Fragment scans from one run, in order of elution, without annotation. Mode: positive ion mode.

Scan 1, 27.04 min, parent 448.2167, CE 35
Peak m/z	rel_int
166.0159	100
430.0219	2

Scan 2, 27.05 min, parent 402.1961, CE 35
Peak m/z	rel_int
126.9579	3
144.9403	8
162.9760	17
195.1078	4
222.8362	100
270.2896	10
288.1246	3
291.0819	11
302.2127	5
320.7567	3
324.8996	96
337.0749	3
340.2423	7
348.3496	2
354.0456	4
356.2226	3
357.1476	4
358.2181	2
359.6764	4
363.1844	2
370.2527	2
371.6899	3
379.4504	3
384.2832	26
385.0489	25
387.1228	4
392.7278	5
395.4170	3

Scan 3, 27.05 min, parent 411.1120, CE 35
Peak m/z	rel_int
213.1827	52
230.0888	6
231.0157	20
249.0239	30
259.1446	5
260.9946	30
276.1306	5
276.9966	33
289.1808	10
290.1353	7
291.0935	11
294.9828	7
304.1507	8
305.1780	15
309.0625	8
320.8959	35
333.2032	9
336.0695	7
349.1219	20
351.1949	15
352.3579	5
365.1809	12
366.1791	7
367.2157	5
368.8187	5
375.1075	17
392.3446	34
393.1395	100

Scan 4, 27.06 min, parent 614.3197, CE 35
Peak m/z	rel_int
250.8593	44
304.1692	11
305.0854	19
334.1219	18
356.3100	11
377.0583	15
385.2473	13
392.2153	22
395.0463	22
413.3621	16
415.8182	17
434.3684	18
437.9539	10
453.1772	18
462.3109	11
482.1802	26
489.8884	17
508.1779	13
517.4077	24
524.5613	14
533.0547	13
549.9527	16
552.5418	24
576.6752	29
577.8437	13
592.9764	18
596.4099	100
605.1785	35

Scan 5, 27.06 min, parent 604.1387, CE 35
Peak m/z	rel_int
225.0453	3
226.1462	4
226.8511	5
247.9940	11
264.1543	3
322.9866	16
340.9851	13
380.8956	4
401.3365	21
435.1299	3
439.2660	3
440.8743	6
452.0173	100
452.9911	33
457.0621	9
475.2137	4
492.0810	28
493.2648	7
508.6509	3
517.1135	3
554.2914	5
558.7650	3
559.4461	4
567.5740	5
568.9732	18
585.2299	7
586.3274	20
587.2197	8

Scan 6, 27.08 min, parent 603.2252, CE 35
Peak m/z	rel_int
226.1768	7
248.1364	7
321.1932	3
323.0286	25
340.9876	26
410.9124	6
420.0380	2
440.9937	9
442.4307	2
452.1002	100
474.1713	6
491.2321	3
492.1885	25
531.1565	2
534.4732	2
559.3380	2
560.1367	3
584.9550	14

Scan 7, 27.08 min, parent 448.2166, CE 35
Peak m/z	rel_int
166.0686	100

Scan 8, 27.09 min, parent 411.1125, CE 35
Peak m/z	rel_int
213.1160	26
230.8739	23
248.9635	37
261.0758	17
277.1522	11
296.2774	6
303.0698	3
304.2405	3
305.2194	9
309.0358	4
310.1041	3
313.0565	3
321.1016	13
333.0510	3
336.1881	3
349.2048	13
351.1062	6
356.9210	3
364.6813	7
366.7550	8
368.7509	4
374.3108	2
375.1491	12
381.3391	3
392.2234	23
393.0490	100
401.2993	3
402.1320	4

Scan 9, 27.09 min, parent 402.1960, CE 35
Peak m/z	rel_int
127.0572	3
136.0725	3
144.9703	11
162.9015	16
195.1344	8
199.9399	2
222.9795	63
239.0708	4
240.1521	7
260.3046	3
268.1864	2
269.1909	5
270.2359	8
287.1274	3
291.1897	3
297.7883	3
301.1687	4
315.3318	4
324.9070	100
327.3642	3
340.3754	3
356.0396	9
358.2765	3
382.8734	3
384.0969	11
385.0268	21
392.8065	8
393.4087	9

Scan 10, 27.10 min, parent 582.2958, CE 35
Peak m/z	rel_int
181.1795	21
232.0780	13
235.2935	18
248.1855	37
283.0891	14
329.2267	18
334.1700	45
343.0073	33
370.2184	19
378.3109	16
386.1069	28
400.2473	17
409.0927	11
420.5057	19
450.2206	33
453.2010	88
510.1994	14
522.1577	23
526.2676	13
527.4544	10
536.0135	11
538.1619	33
546.4161	56
547.6125	12
549.7862	13
564.2728	100
565.1789	12
566.3387	53

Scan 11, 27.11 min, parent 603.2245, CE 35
Peak m/z	rel_int
226.1153	5
248.0510	4
276.0879	3
323.0604	16
337.1373	6
341.0387	30
365.1903	2
378.1545	3
382.0790	2
441.0876	2
450.8125	2
452.1643	100
486.7582	5
489.2207	2
492.2148	41
510.9809	3
542.8611	2
559.2354	4
576.1622	3
584.3625	18
585.2369	7

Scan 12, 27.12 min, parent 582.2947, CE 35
Peak m/z	rel_int
181.1072	17
300.3608	14
320.8975	15
325.3792	30
330.0104	25
331.8698	13
334.1585	28
338.8046	17
342.3027	38
383.4360	18
390.1790	25
399.6523	22
417.2365	100
419.2982	24
420.5102	75
440.9010	39
452.0530	29
464.5274	40
489.3862	20
518.2547	23
520.2322	26
527.5782	16
528.6751	15
536.3436	67
546.4750	18
549.3948	26
564.0955	50
573.4037	48

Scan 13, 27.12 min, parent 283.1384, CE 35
Peak m/z	rel_int
92.9722	6
95.0934	10
97.1306	9
109.0658	7
133.0486	6
134.8850	11
149.1055	7
151.0087	6
176.9529	12
194.9365	6
201.9444	5
221.1308	5
237.0909	58
239.0146	8
240.1734	5
241.0558	12
242.0449	5
243.8434	11
247.0989	29
251.2056	9
252.7839	13
255.2732	13
265.1228	100
266.0821	11
267.1439	6
268.0574	7
273.8205	9
276.8784	6

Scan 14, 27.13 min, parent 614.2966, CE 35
Peak m/z	rel_int
210.9772	12
250.9956	35
281.2385	18
294.8929	16
299.1702	12
333.9124	21
336.9509	19
359.1237	27
371.9248	27
378.1227	10
404.3234	11
409.4349	16
412.9736	36
452.1165	37
454.6960	14
472.8248	13
478.4351	19
479.1910	12
482.4128	19
485.2769	30
494.3702	16
507.6568	16
510.2951	18
535.4520	16
552.5621	10
595.1940	24
596.3638	100
606.1428	18

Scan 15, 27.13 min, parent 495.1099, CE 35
Peak m/z	rel_int
363.2742	2
409.1903	2
451.1914	100
476.1916	2
477.2237	4

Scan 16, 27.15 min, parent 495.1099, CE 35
Peak m/z	rel_int
319.1849	2
409.1615	5
451.1767	100
476.2123	2

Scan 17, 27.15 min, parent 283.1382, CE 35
Peak m/z	rel_int
81.0742	3
111.1066	5
122.9360	5
135.1731	9
136.0310	6
141.1652	2
149.1324	9
151.0695	4
156.0217	2
165.0544	5
175.0107	3
177.1391	6
193.0535	4
195.9865	2
202.0206	3
211.1766	5
213.1422	6
215.9057	3
223.1569	7
237.0365	29
239.0765	10
240.7812	9
247.2806	20
253.1119	6
265.1831	100
267.1117	7
270.8485	4
274.7764	8

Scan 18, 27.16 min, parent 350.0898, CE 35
Peak m/z	rel_int
170.0478	14
187.9756	100
275.0738	2

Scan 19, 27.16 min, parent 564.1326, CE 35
Peak m/z	rel_int
208.1668	22
223.2090	3
226.0296	7
227.2442	6
255.2232	4
281.2812	7
322.9603	4
345.0721	4
357.2976	6
387.3863	15
388.4152	4
394.1679	4
396.1247	5
402.2501	14
415.4134	6
416.4172	4
429.3069	4
431.3336	11
446.2070	6
451.9752	14
453.1511	100
474.1624	4
482.4074	11
494.5701	5
504.9971	5
527.3898	5
546.4351	13
547.3965	8

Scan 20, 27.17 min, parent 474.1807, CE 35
Peak m/z	rel_int
213.1694	3
231.0594	5
231.9959	3
248.8337	9
249.8995	2
356.8328	2
374.2165	3
374.9406	12
376.0270	14
392.9259	38
393.9794	33
410.3585	33
410.9596	100
411.9825	70
456.3059	3
457.3788	5

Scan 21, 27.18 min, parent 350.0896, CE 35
Peak m/z	rel_int
170.0180	13
187.9590	100

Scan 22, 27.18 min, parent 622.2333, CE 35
Peak m/z	rel_int
230.8079	69
248.8335	13
252.9273	15
313.6801	14
324.7944	12
341.2949	14
352.2274	10
357.2175	31
371.9052	12
375.3278	57
393.0600	76
403.2997	22
410.7047	100
423.1392	16
460.0026	36
506.4150	12
507.5896	11
523.4522	11
534.2266	15
557.0799	17
576.1595	57
578.3264	35
589.6892	28
591.4177	21
598.9077	29
603.2151	23
604.1557	65
605.1429	36

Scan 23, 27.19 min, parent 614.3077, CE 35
Peak m/z	rel_int
203.2005	13
214.9135	13
233.0711	10
299.2007	17
358.9807	15
377.0471	16
384.1987	8
385.1414	9
388.9707	15
395.3203	16
401.8015	8
411.4383	8
412.8145	40
435.2895	13
437.3688	54
451.0496	16
452.1964	13
463.1378	11
465.3499	8
476.2849	11
507.2117	19
508.0572	9
548.3583	8
554.3084	10
578.7177	18
581.4903	31
596.1945	100
598.6443	23

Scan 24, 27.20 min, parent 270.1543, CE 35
Peak m/z	rel_int
91.0000	4
93.1289	5
107.8908	3
145.1378	4
152.9741	47
154.9581	8
158.1353	11
163.1233	4
169.1896	3
182.0446	6
197.9939	9
208.2214	23
209.1078	5
210.0364	12
211.1597	4
211.8709	6
224.0821	14
225.1523	9
226.0496	6
228.9556	35
234.2245	5
242.2318	40
243.0615	4
246.9971	17
248.0450	5
252.2171	100
253.1514	36
260.8752	23

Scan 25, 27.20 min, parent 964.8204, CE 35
Peak m/z	rel_int
358.4352	54
455.3879	11
508.4244	100
535.9818	19
567.6826	12
568.9238	75
682.2882	21
700.9572	94
716.8402	11
720.4339	61
742.2740	22
755.4153	47
766.9111	98
802.2293	36
832.7104	71
866.3013	62
898.8663	85
917.4719	19
918.4115	11

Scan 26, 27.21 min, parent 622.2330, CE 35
Peak m/z	rel_int
213.0262	15
231.0436	56
239.0801	11
248.8574	22
282.2436	8
314.2849	10
351.9190	8
375.0822	42
379.9194	8
392.8810	100
410.9904	80
444.2318	9
458.1711	17
459.7092	33
488.3827	14
500.7087	24
504.2678	20
505.5037	10
510.4988	8
517.1265	16
532.2996	11
542.3728	7
566.5331	26
576.1415	60
591.1530	65
603.4986	58
604.3651	52
609.5088	29

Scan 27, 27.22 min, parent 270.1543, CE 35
Peak m/z	rel_int
109.1171	5
144.9838	7
148.0242	11
153.0396	32
154.0416	5
168.9291	6
184.9969	8
186.1796	7
208.0648	7
210.2268	13
211.2580	5
214.2676	8
219.1169	16
224.1279	19
226.1222	15
228.2665	14
229.1091	29
234.1702	13
237.9335	7
240.2800	6
242.2178	40
243.2537	7
252.2839	100
253.1058	81
254.1576	5
255.2608	8
256.3105	5
260.8082	21

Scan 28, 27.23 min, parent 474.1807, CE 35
Peak m/z	rel_int
230.9565	5
231.9788	2
248.8976	7
358.2834	2
374.3558	3
375.0016	13
376.0134	8
392.3855	9
392.9948	34
393.9526	25
410.2404	21
410.9151	100
411.9579	52
456.3474	3
457.4241	4

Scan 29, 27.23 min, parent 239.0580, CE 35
Peak m/z	rel_int
101.0139	5
132.9857	5
150.9452	2
221.0572	100

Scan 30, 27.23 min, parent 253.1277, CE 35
Peak m/z	rel_int
72.9556	12
90.9566	68
120.0830	4
122.1101	9
123.0356	11
125.0005	6
126.9554	7
145.0368	7
151.0921	11
162.8982	25
164.0467	5
165.8509	5
170.9767	8
177.1129	8
182.0371	30
193.0625	5
194.9215	3
196.2038	6
197.1685	13
201.9751	4
207.1129	32
207.8964	4
209.1432	6
211.8558	16
216.9314	19
225.1519	37
235.1093	100
236.1762	7

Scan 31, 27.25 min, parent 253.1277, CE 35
Peak m/z	rel_int
73.0397	15
102.9150	4
120.0326	10
122.0396	6
122.8319	10
125.9777	5
137.1746	6
144.8624	9
151.0916	14
162.9067	17
177.0128	9
179.1587	8
182.1120	28
193.2138	12
194.1626	5
195.0208	6
197.0665	19
199.0395	11
207.1152	37
208.1757	7
211.2372	9
212.0193	8
217.0494	20
225.0119	38
232.9983	8
235.0817	100
238.0808	9
244.0704	9

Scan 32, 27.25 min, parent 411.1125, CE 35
Peak m/z	rel_int
129.9799	20
136.0541	5
213.0963	56
214.1051	17
230.1977	5
231.0687	10
232.0675	11
248.8902	23
250.1593	13
259.2542	7
271.8160	4
277.0933	4
280.0813	9
293.2025	8
296.2438	10
300.3718	4
301.3317	5
308.0812	5
315.3307	4
366.0968	11
367.3194	5
368.4221	7
375.8995	10
380.9976	4
381.9937	5
393.3474	54
394.1371	100
403.3523	13

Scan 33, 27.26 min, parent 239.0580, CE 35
Peak m/z	rel_int
101.0117	5
132.9945	4
221.0277	100

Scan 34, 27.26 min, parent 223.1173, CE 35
Peak m/z	rel_int
144.9818	13
151.9669	8
162.9599	100
177.0596	7
181.9785	4
187.0384	3
194.9189	4
205.0530	17
207.0741	33
209.0918	4

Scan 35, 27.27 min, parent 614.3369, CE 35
Peak m/z	rel_int
173.0294	29
203.0556	24
227.1908	14
233.1561	14
245.2752	19
250.8600	40
257.1490	13
268.9936	18
323.1202	19
343.1044	14
347.0524	18
358.9502	22
377.1412	12
378.0635	15
395.0465	15
423.9866	26
433.0994	13
451.9320	23
464.1499	29
499.3781	13
506.8655	16
533.7205	22
541.7123	18
569.2614	13
588.2531	19
595.4222	15
596.2759	100
605.8744	17

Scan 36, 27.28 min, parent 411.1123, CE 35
Peak m/z	rel_int
129.9590	24
213.1909	64
214.2684	19
231.0925	20
232.0876	30
249.0710	14
250.0659	14
259.0900	9
260.9104	6
277.1070	17
280.0764	20
293.2236	9
296.2047	8
301.2371	7
305.8720	7
307.3038	8
308.2833	10
310.2967	10
336.0147	9
346.9840	7
351.1315	8
352.2200	7
365.1767	9
366.3113	12
375.1785	7
393.2505	56
394.0272	100
397.0227	8

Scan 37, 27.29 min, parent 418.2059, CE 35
Peak m/z	rel_int
119.9577	8
166.0078	100
238.0255	4
399.7224	3
400.3990	3

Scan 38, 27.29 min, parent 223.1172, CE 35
Peak m/z	rel_int
127.0256	2
145.0235	12
152.1005	8
162.8474	100
177.0341	7
179.1329	3
182.0470	5
186.7860	2
195.0315	2
205.0094	19
207.1315	35
209.0733	2

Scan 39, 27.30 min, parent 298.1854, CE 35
Peak m/z	rel_int
101.0141	6
119.0419	17
124.0040	4
135.9466	45
145.1382	5
152.0544	21
158.9267	8
162.9959	8
166.0587	5
171.9037	5
207.0606	5
207.9969	5
238.0033	5
240.1665	5
252.7901	100
254.0918	5
257.0688	4
259.0186	5
262.2822	7
262.9747	14
279.2726	16
280.2097	61
281.0679	12
282.0729	7
284.2179	15
288.3388	8
289.0720	6
290.1968	7

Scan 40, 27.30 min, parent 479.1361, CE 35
Peak m/z	rel_int
393.2246	6
435.2257	100

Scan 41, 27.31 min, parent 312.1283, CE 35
Peak m/z	rel_int
231.0527	4
248.9034	100
294.1187	3
294.7399	23

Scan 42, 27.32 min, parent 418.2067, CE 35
Peak m/z	rel_int
120.0037	7
166.0935	100
238.0210	4
400.1300	4

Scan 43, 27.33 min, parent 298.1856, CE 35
Peak m/z	rel_int
90.8802	7
118.9917	14
135.9402	24
152.0671	17
166.0752	8
183.1550	4
198.1535	6
208.1608	5
209.9109	6
220.2045	3
238.2617	9
239.2519	11
244.2152	3
252.8419	100
254.1975	9
256.1556	4
263.2223	9
268.9387	6
270.1990	5
271.1978	5
272.8166	5
279.1411	14
280.1837	33
281.0859	9
282.0257	5
283.8384	3
289.2260	19
289.8531	3

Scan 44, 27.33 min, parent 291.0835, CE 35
Peak m/z	rel_int
126.0308	4
168.9916	4
177.0284	7
185.0974	3
187.1358	4
201.2051	11
205.1512	12
208.9745	4
212.0590	5
215.1041	4
217.0374	6
223.1877	3
226.8735	6
228.2004	4
229.0706	5
230.1765	7
231.0500	9
233.1174	10
245.0785	33
247.1235	27
248.1454	4
258.7831	4
260.8603	7
262.9572	7
269.8834	4
272.1430	37
273.1645	100
282.2335	7

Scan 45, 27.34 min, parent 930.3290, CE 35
Peak m/z	rel_int
323.1714	37
333.0347	58
434.0181	23
468.2408	33
537.2543	21
614.4921	12
634.8105	33
701.5491	37
853.5000	11
881.0110	68
893.9739	100
911.5894	96

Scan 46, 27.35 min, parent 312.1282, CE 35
Peak m/z	rel_int
231.0909	4
248.8576	100
266.0150	2
293.9271	2
294.7302	20

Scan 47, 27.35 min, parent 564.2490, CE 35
Peak m/z	rel_int
284.0866	13
335.9224	79
352.1836	13
384.2949	16
387.3256	24
388.3541	23
398.8335	18
410.7021	12
413.1002	29
428.3217	31
431.4444	18
437.4347	19
438.2440	30
442.0800	23
448.4084	23
452.9875	59
458.9886	55
461.1848	20
473.6833	28
498.4300	20
499.3268	37
518.1705	17
520.4175	31
528.4758	24
535.8250	17
545.3903	37
546.2366	100
556.4418	22

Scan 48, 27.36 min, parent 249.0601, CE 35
Peak m/z	rel_int
96.9612	4
114.8951	14
116.9930	5
127.0220	34
144.9361	33
146.1503	2
159.0004	2
163.0169	7
172.9996	50
175.0716	2
180.9495	9
185.1148	4
188.9552	9
193.1253	10
197.9108	3
203.0597	14
205.1070	22
207.1470	6
208.0973	3
213.0402	7
217.0655	6
219.0225	6
220.9588	5
222.9623	6
226.7531	2
231.1196	100
232.0478	3
233.2073	2

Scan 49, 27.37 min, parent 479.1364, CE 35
Peak m/z	rel_int
393.2760	8
435.2254	100

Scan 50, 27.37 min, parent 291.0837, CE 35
Peak m/z	rel_int
111.0669	9
128.8850	9
150.9908	12
168.0360	9
171.9968	10
188.9930	20
201.0553	35
203.1397	9
205.0586	26
213.1400	10
215.1197	8
218.1752	9
218.9684	30
225.1425	9
228.7609	14
230.8496	35
240.0724	13
245.1393	20
246.9631	61
248.8807	31
250.0335	11
255.2638	15
258.9070	54
263.0910	16
272.1192	74
273.1259	100
281.7294	20
282.7408	11

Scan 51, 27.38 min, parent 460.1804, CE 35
Peak m/z	rel_int
146.9561	3
160.0880	2
166.0807	100
177.0683	3
328.2230	3
362.8951	3
442.1474	6

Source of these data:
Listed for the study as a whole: Petroselinum crispum, blank sample
MS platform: LTQ-FT (Thermo Fisher Scientific)
Run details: tissue: shoot; organism: Petroselinum crispum; cultivar: Paramount; treatment: cultivation shelf grown
Project: LC-MS analysis of parsley
